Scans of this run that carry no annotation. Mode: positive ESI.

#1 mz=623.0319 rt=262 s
289.9323,61
331.9452,114
351.9524,87
393.9645,209
413.9705,149
415.9675,144
455.9834,210
457.9795,66
475.9896,212
477.9850,380
540.0043,978
541.0083,125
558.0159,298
623.0312,999

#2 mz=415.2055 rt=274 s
91.0245,39
107.0583,94
117.0431,29
119.0597,999
120.0630,125
133.0401,33
135.0576,149

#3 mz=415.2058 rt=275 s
68.9996,25
91.0243,27
103.0256,21
105.0424,28
107.0579,133
115.0278,36
119.0594,999
120.0630,121
133.0414,56
135.0564,182

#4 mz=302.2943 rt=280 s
88.0466,90
102.0629,29
106.0586,108
240.2583,45
258.2661,67
284.2827,188
285.2801,39
302.2946,999

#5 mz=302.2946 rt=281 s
70.0310,50
88.0470,118
106.0571,47
284.2838,165
302.2946,999

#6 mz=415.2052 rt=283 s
103.0259,44
107.0586,91
119.0602,999
120.0630,177
133.0406,67
135.0569,123

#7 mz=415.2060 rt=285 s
83.0179,39
107.0580,113
119.0597,999
120.0632,196
133.0405,117
135.0567,126

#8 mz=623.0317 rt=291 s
289.9324,76
331.9436,100
351.9514,67
393.9638,228
413.9708,117
415.9673,127
455.9829,179
457.9800,57
475.9896,211
477.9850,352
540.0036,925
541.0049,105
558.0142,348
623.0312,999

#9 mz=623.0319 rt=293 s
289.9319,81
331.9438,118
351.9506,86
393.9637,220
413.9704,125
415.9658,145
455.9833,192
457.9795,73
475.9900,213
477.9860,322
540.0043,979
541.0071,109
558.0153,305
623.0310,999

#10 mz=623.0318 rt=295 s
269.9253,51
331.9441,120
351.9525,70
393.9653,191
413.9706,126
415.9662,129
455.9839,184
457.9802,64
475.9906,204
477.9862,294
540.0042,887
541.0068,78
558.0156,292
623.0317,999

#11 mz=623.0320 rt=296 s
289.9311,68
331.9435,133
351.9510,94
393.9641,227
413.9707,162
415.9669,143
455.9835,190
457.9787,57
475.9897,215
477.9855,378
540.0035,955
541.0078,120
558.0158,316
623.0318,999

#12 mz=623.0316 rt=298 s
289.9320,72
331.9439,107
351.9504,84
393.9635,205
413.9706,138
415.9662,123
455.9839,198
457.9782,56
475.9903,211
477.9852,354
540.0039,967
541.0059,111
558.0156,280
623.0322,999

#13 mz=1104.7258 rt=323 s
282.2661,103
300.2807,55
646.6310,53
647.6317,60
664.6269,91
682.6366,999
683.6380,349
684.6407,143

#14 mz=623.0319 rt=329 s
289.9321,70
331.9446,115
351.9506,86
393.9635,210
413.9718,141
415.9659,133
455.9819,166
457.9804,58
475.9892,199
477.9847,360
540.0044,953
541.0085,102
558.0154,316
623.0323,999

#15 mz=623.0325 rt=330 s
289.9320,65
331.9449,105
351.9521,97
393.9641,204
413.9716,166
415.9661,134
455.9843,185
457.9806,60
475.9904,211
477.9849,318
540.0045,939
541.0078,105
558.0157,305
623.0322,999

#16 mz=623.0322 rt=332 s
289.9327,75
331.9442,108
351.9521,89
393.9633,177
413.9709,146
415.9670,124
455.9840,183
457.9785,65
475.9895,185
477.9854,338
540.0040,884
541.0076,104
558.0158,295
623.0317,999

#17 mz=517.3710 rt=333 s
184.0534,31
517.3685,999

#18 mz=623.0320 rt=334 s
289.9327,66
331.9438,108
351.9515,71
393.9644,210
413.9719,149
415.9678,145
455.9825,195
457.9793,70
475.9902,210
477.9854,367
540.0045,882
541.0073,94
558.0161,331
623.0311,999

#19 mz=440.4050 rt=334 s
102.0633,140
283.2509,617
284.2534,84
300.2790,190
301.2815,109
340.3113,999
341.3141,317
437.1824,66
438.2095,55
440.4054,461

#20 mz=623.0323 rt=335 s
289.9310,53
331.9438,115
351.9520,86
393.9639,197
413.9695,130
415.9657,119
455.9839,165
457.9785,57
475.9890,189
477.9851,341
540.0048,858
541.0060,92
558.0154,288
623.0317,999

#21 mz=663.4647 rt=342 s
136.0362,32
184.0551,238
495.2718,39
622.0238,43
663.4680,999

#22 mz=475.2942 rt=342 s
119.0609,42
174.9946,51
184.0536,52
251.0327,954
252.0381,119
307.0989,999
308.1019,170
325.1108,55
363.1647,742
364.1685,159
419.2267,48

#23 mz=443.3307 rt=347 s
261.1132,22
428.4185,131
429.4241,32
443.3297,999

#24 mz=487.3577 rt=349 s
485.1103,201
487.3568,999

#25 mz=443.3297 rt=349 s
360.0205,26
428.4169,161
429.4222,32
443.3285,999

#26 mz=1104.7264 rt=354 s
282.2671,54
300.2771,67
646.6144,30
664.6258,118
665.6232,62
666.6224,30
680.6599,78
681.6580,38
682.6349,999
683.6381,449
684.6406,163

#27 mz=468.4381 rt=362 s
85.0325,32
102.0631,182
123.0900,42
128.0824,31
184.0589,34
311.2835,606
312.2869,173
328.3093,118
353.2579,29
368.3450,999
369.3479,220
370.3498,39
412.3754,43
468.4380,492

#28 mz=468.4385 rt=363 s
102.0628,129
123.0913,34
184.0534,30
311.2822,598
312.2878,156
313.2895,32
328.3132,191
368.3437,999
369.3487,302
370.3510,54
412.3846,37
468.4347,533

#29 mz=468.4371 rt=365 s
102.0620,133
109.0741,49
123.0912,70
311.2838,582
312.2856,143
328.3091,140
368.3455,999
369.3461,270
468.4372,582

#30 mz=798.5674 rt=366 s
146.9584,127
184.0542,999
185.0565,88
313.2663,100
437.1804,65
575.5010,72
613.4742,93
615.4935,690
616.4985,339
617.4990,84
739.4934,546
740.4926,282
741.4904,87
798.5591,431

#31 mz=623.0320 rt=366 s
289.9311,70
331.9447,125
351.9518,79
393.9637,212
413.9700,127
415.9671,146
455.9836,206
457.9770,50
475.9902,225
477.9857,371
540.0036,928
541.0077,103
558.0149,312
623.0320,999

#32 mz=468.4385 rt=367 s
102.0620,107
311.2840,520
312.2862,76
328.3110,135
368.3446,999
369.3461,258
468.4401,457

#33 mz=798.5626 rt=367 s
146.9601,75
184.0544,999
185.0545,73
313.2634,95
437.1898,56
575.5023,55
613.4772,63
615.4968,401
616.5053,289
617.5039,60
739.4972,434
740.4980,171
796.5554,86
798.5638,187

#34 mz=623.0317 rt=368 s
289.9319,74
331.9432,148
351.9520,88
393.9647,245
413.9719,144
415.9676,138
455.9831,198
457.9794,58
475.9911,225
477.9847,392
540.0040,952
541.0063,94
558.0146,307
623.0318,999

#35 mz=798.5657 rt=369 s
146.9563,70
184.0534,999
313.2625,53
615.4983,481
616.4999,168
617.5068,94
738.4805,47
739.4926,441
740.4968,128
741.4859,59
795.5892,61
796.5339,55
796.6298,44
798.5688,225

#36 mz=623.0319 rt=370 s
289.9316,54
331.9436,114
351.9512,76
393.9647,189
413.9708,139
415.9667,127
455.9824,179
457.9784,67
475.9893,244
477.9858,345
540.0038,925
541.0072,109
558.0146,302
623.0309,999

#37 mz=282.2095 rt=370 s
134.0721,714
135.0753,80
170.0762,16
201.0588,15
210.1123,87
211.1189,117
212.1227,17
224.1311,14
282.2096,999

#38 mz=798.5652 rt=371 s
86.0649,59
146.9602,100
184.0542,999
185.0554,59
313.2630,85
551.5083,51
613.4752,67
614.4790,60
615.4967,328
616.4920,160
737.4761,99
739.4957,302
740.4945,110
798.5649,312

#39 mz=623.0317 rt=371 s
289.9309,66
331.9445,111
351.9509,85
393.9634,204
413.9699,125
415.9659,115
455.9824,182
457.9785,52
475.9897,214
477.9849,345
540.0038,891
541.0065,102
558.0146,307
623.0319,999

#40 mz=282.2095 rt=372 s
83.0543,16
106.0370,20
134.0723,771
135.0767,58
170.0755,22
196.0922,17
201.0582,16
210.1117,69
211.1180,150
224.1279,20
240.2544,16
282.2099,999

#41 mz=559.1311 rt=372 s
184.0552,55
223.0471,65
224.0481,61
226.0284,51
227.0228,50
286.9962,109
300.0545,69
301.0491,88
301.2070,52
311.2833,45
356.0580,50
357.0620,97
358.0630,61
559.1306,999

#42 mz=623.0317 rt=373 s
289.9311,91
331.9455,114
351.9527,87
393.9641,229
413.9703,135
415.9666,147
455.9828,198
457.9770,65
475.9904,210
477.9855,389
540.0046,999
541.0068,99
558.0147,304
623.0320,975

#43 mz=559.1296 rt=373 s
223.0463,38
225.0350,38
227.0250,30
228.9996,19
284.9933,37
286.9971,27
299.0514,69
301.0492,46
302.0491,19
357.0587,74
358.0644,19
373.0834,21
559.1298,999

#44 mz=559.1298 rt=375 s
223.0480,61
225.0422,65
267.1092,33
267.9886,29
284.9969,56
286.0000,26
299.0516,48
301.0481,71
311.2881,38
357.0548,74
358.0538,25
559.1291,999

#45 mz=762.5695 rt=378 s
183.1194,24
184.0539,999
185.0571,63
251.2233,55
252.2220,28
279.2234,40
467.3625,39
591.4990,106
603.5331,527
604.5366,184
605.5374,71
619.5320,61
620.5296,50
760.5696,35

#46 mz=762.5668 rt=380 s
183.1194,45
184.0538,999
185.0565,100
251.2211,36
263.2253,38
279.2192,39
306.2703,49
341.2981,40
507.3664,33
591.4982,38
603.5337,520
604.5349,236
605.5463,60
619.5295,107

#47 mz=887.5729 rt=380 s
184.0541,269
460.2216,53
473.2337,111
515.2482,293
516.2424,79
547.2679,93
575.2632,999
576.2667,652
577.2742,132
869.5654,152
870.5619,61
885.5585,528
885.6796,55
887.5708,600

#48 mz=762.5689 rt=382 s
183.1179,106
184.0535,999
185.0585,51
245.2111,38
251.2207,52
341.2935,44
591.4958,69
592.5033,40
603.5360,525
604.5366,197
605.5381,38
619.5260,126
620.5291,56
760.5505,37

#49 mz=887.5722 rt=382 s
184.0542,115
459.2137,94
473.2321,81
515.2411,282
516.2428,165
547.2600,54
575.2651,999
575.5042,73
576.2670,358
869.5643,98
870.5609,47
885.5585,339
885.6902,59
887.5703,470

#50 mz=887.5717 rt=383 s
473.2274,114
515.2435,337
516.2419,105
517.2334,56
547.2677,78
575.2622,999
575.4913,65
576.2668,455
577.2707,110
869.5616,110
884.6844,57
885.5528,300
885.6917,54
887.5734,605

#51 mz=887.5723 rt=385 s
184.0551,182
474.2370,50
515.2435,189
516.2385,58
519.2393,48
543.2354,45
547.2661,91
548.2661,44
575.2647,999
576.2664,262
577.2719,63
869.5772,73
885.5588,323
887.5720,496

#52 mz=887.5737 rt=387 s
184.0528,90
473.2296,83
474.2403,41
487.2544,40
515.2410,224
516.2454,98
547.2676,58
575.2646,999
576.2659,443
577.2734,43
633.5201,45
869.5620,80
885.5569,302
887.5728,406

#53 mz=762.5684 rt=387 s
109.0744,38
153.1042,43
184.0542,999
185.0573,42
251.2238,47
279.2194,82
341.2951,44
353.2556,48
591.4988,63
603.5317,446
604.5370,195
605.5396,35
619.5307,260
620.5278,86

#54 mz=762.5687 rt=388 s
183.1164,41
184.0538,999
185.0583,35
251.2259,52
279.2179,47
341.2964,74
591.4946,77
592.4987,34
603.5311,387
604.5397,163
605.5347,52
619.5291,257
620.5366,101
760.5624,40

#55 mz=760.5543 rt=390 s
153.1057,49
184.0534,999
185.0576,56
251.2212,74
279.2212,73
353.2631,51
395.3592,48
591.4984,52
603.5326,457
604.5404,182
619.5323,271
620.5338,101
621.5420,44
757.6164,42

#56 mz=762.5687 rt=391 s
183.1194,80
184.0539,999
185.0583,79
251.2213,78
279.2187,141
341.2957,71
591.4967,109
603.5342,400
604.5414,165
605.5422,64
619.5280,300
620.5324,107
759.5812,65
760.5453,58

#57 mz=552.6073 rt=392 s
184.0531,38
225.0245,36
283.2521,33
296.3216,424
297.3239,95
299.0475,36
300.3125,70
355.0620,65
534.5941,109
550.5030,48
550.6266,999
552.6077,915

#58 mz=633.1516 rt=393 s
223.0451,75
225.0365,41
284.9998,70
286.9935,78
299.0519,88
300.0497,55
355.0598,97
356.0593,113
357.0601,136
631.4255,41
633.1511,999

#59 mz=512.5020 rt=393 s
229.2173,55
256.2496,999
257.2498,190
274.2633,82
283.2508,859
284.2525,136
311.2823,109
510.5172,64
512.5021,647

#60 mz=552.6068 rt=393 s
95.0564,41
173.0020,31
225.0279,36
281.1287,32
296.3203,512
297.3251,127
298.3377,58
299.0488,41
300.3155,50
355.0624,56
534.6009,62
535.6019,32
550.6263,999
552.6064,793

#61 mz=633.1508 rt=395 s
223.0465,71
225.0314,32
285.0016,68
299.0489,50
300.0510,39
301.0492,49
355.0605,81
356.0623,64
357.0583,142
358.0598,40
361.0229,34
371.0944,41
631.4579,32
633.1499,999

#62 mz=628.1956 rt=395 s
223.0478,456
225.0279,207
266.9847,110
281.0377,129
284.9987,349
285.9971,110
299.0505,459
300.0532,128
355.0612,999
356.0612,317
357.0620,168
359.0184,208
371.0933,182
429.0813,89

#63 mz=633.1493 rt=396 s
167.0347,42
223.0494,57
225.0409,51
284.9994,70
286.9966,43
299.0513,66
300.0527,49
301.0476,52
355.0600,79
356.0616,79
357.0618,141
358.0547,42
361.0172,37
633.1501,999

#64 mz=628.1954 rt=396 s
223.0465,468
225.0261,232
266.9871,145
281.0401,102
284.9976,481
297.0740,93
299.0513,389
300.0525,157
355.0618,999
356.0620,320
357.0581,176
359.0198,286
360.0198,112
371.0916,193

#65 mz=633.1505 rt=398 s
223.0516,36
224.0492,49
225.0437,36
284.9969,127
286.0012,94
286.9921,35
299.0480,72
300.0580,40
355.0645,54
356.0625,84
357.0612,147
358.0597,57
360.0170,39
633.1484,999

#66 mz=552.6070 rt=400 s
283.2518,58
296.3206,399
297.3247,44
298.3379,41
300.3122,28
355.0612,38
534.6005,48
535.6016,44
549.3623,24
550.5348,41
550.6271,999
552.6072,726

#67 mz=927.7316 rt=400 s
184.0535,122
259.1570,73
615.4931,117
616.4974,90
757.5878,73
797.5925,157
798.6042,125
799.6115,318
800.6082,143
923.7053,62
924.6969,130
925.5401,78
925.7139,724
927.7324,999

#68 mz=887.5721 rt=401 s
184.0547,66
459.2149,47
473.2296,56
487.2425,50
515.2411,312
516.2453,117
547.2668,40
575.2643,999
576.2658,372
577.2693,95
869.5593,88
870.5622,76
885.5564,605
887.5705,478

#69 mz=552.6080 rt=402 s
173.0784,28
184.0509,35
223.0458,27
283.2519,27
296.3202,307
297.3224,115
299.0528,32
300.3117,69
311.2937,21
534.5977,51
535.6044,33
550.5342,31
550.6283,999
552.6068,679

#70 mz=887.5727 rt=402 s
184.0534,47
459.2146,71
473.2322,102
487.2455,92
515.2399,302
516.2443,144
547.2680,81
575.2644,999
576.2679,529
577.2725,74
869.5597,75
870.5721,42
885.5578,601
887.5732,603

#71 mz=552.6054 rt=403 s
282.3048,41
296.3197,353
297.3226,100
298.3354,41
299.1497,32
300.3164,31
301.3197,41
534.5948,67
535.5957,24
550.5188,36
550.6274,999
552.6064,722

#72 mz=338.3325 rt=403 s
134.0725,669
256.2497,999
257.2558,309
266.1720,225
296.3206,124
338.3347,247

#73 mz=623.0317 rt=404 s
289.9322,73
331.9437,117
351.9511,105
393.9638,238
395.9617,63
413.9716,143
415.9681,139
455.9825,200
475.9908,212
477.9857,389
540.0040,999
541.0083,94
558.0163,365
623.0319,996

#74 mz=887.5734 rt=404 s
459.2141,36
473.2319,53
487.2470,34
515.2422,310
516.2459,84
517.2559,37
547.2684,77
575.2627,999
576.2669,389
577.2666,55
869.5565,87
870.5682,49
885.5571,665
887.5704,555

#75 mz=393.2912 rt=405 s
117.0440,54
145.0781,45
147.0943,49
149.0008,999
150.0070,55
159.0949,42
281.1584,41
391.1965,70

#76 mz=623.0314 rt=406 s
289.9312,76
331.9451,121
351.9515,70
393.9647,215
413.9713,139
415.9670,130
455.9822,185
457.9793,67
475.9910,209
477.9853,354
540.0043,942
541.0060,87
558.0151,290
623.0319,999

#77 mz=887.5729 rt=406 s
459.2139,36
473.2302,70
515.2427,272
516.2442,115
547.2688,58
548.2689,37
575.2648,999
576.2672,369
577.2714,100
593.2799,34
869.5615,43
870.5535,35
885.5571,734
887.5684,574

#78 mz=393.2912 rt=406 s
121.0010,54
145.0776,80
149.0007,999
150.0032,74
159.0974,52
281.1629,50
391.1995,66
391.2449,59
391.2764,57
393.2915,190

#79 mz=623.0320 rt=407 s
289.9324,63
331.9453,113
351.9515,80
393.9637,209
413.9701,158
415.9669,133
455.9829,187
457.9788,61
475.9898,207
477.9855,399
540.0042,939
541.0075,98
558.0144,317
623.0316,999

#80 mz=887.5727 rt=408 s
459.2182,40
473.2318,58
487.2465,40
515.2407,351
516.2435,116
547.2668,112
548.2693,47
575.2640,999
576.2668,436
577.2715,102
869.5578,89
870.5598,66
885.5553,850
887.5739,609

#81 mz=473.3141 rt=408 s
109.0357,21
123.0964,21
249.0545,221
250.0541,40
305.1187,510
306.1244,73
361.1848,999
362.1896,287
363.1943,46
417.2478,187
418.2517,65
470.3112,25
470.4562,34
473.3101,42

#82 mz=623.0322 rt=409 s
289.9314,50
331.9446,102
333.9412,41
351.9507,65
393.9644,171
413.9726,109
415.9666,124
455.9828,146
475.9897,155
477.9862,323
540.0049,829
541.0085,93
558.0164,276
623.0322,999

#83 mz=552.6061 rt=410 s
223.0518,24
283.2545,38
296.3194,398
297.3246,91
298.3323,42
355.0633,31
511.2888,25
534.5961,43
550.4959,31
550.6273,999
552.6068,635

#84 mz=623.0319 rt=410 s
289.9326,61
331.9445,112
351.9527,96
393.9640,196
413.9702,140
415.9680,130
455.9825,215
457.9785,87
475.9900,240
477.9865,369
540.0042,982
541.0052,108
558.0147,356
623.0322,999

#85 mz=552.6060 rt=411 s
136.0508,25
223.0488,31
267.1089,25
283.2529,47
296.3209,423
297.3246,97
298.3331,37
300.3164,50
311.2850,30
324.3502,25
355.0611,38
534.5930,85
550.6275,999
552.6061,739

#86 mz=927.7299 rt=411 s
184.0537,112
335.2092,71
594.2811,55
613.4786,69
755.5797,71
797.5961,117
798.6006,116
799.6010,243
800.6071,87
923.7338,65
924.7223,89
925.5492,62
925.7142,501
927.7309,999

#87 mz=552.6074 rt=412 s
269.2920,20
296.3206,353
297.3250,56
298.3352,40
299.0467,26
300.3152,57
511.2992,33
534.5965,52
535.5948,26
550.5012,38
550.6272,999
552.6075,682

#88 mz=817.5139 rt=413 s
184.0536,520
185.0574,119
230.9762,69
313.2686,93
353.2566,162
354.2731,53
579.2868,91
591.4941,999
592.5009,369
603.5346,84
814.5635,77
815.5245,68
815.5834,107
817.5101,228

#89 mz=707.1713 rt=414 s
184.0538,746
185.0552,49
223.0469,62
225.0449,52
285.0007,46
300.0514,47
355.0611,119
356.0606,41
357.0593,109
358.0615,47
361.0144,44
431.0793,64
566.5546,57
707.1713,999

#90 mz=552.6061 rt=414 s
239.2244,23
282.3036,25
283.2484,25
296.3192,387
297.3230,76
298.3384,36
300.3171,37
509.3124,61
510.3279,23
534.5883,23
535.6020,38
550.6270,999
552.6077,801

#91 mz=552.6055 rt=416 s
268.2852,39
283.2507,26
296.3197,369
297.3238,50
298.3362,34
299.3395,27
300.3155,33
509.3106,87
510.3183,29
534.5885,50
535.6066,33
550.5050,22
550.6275,999
552.6066,674

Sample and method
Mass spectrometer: impact HD
Run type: blank
Title: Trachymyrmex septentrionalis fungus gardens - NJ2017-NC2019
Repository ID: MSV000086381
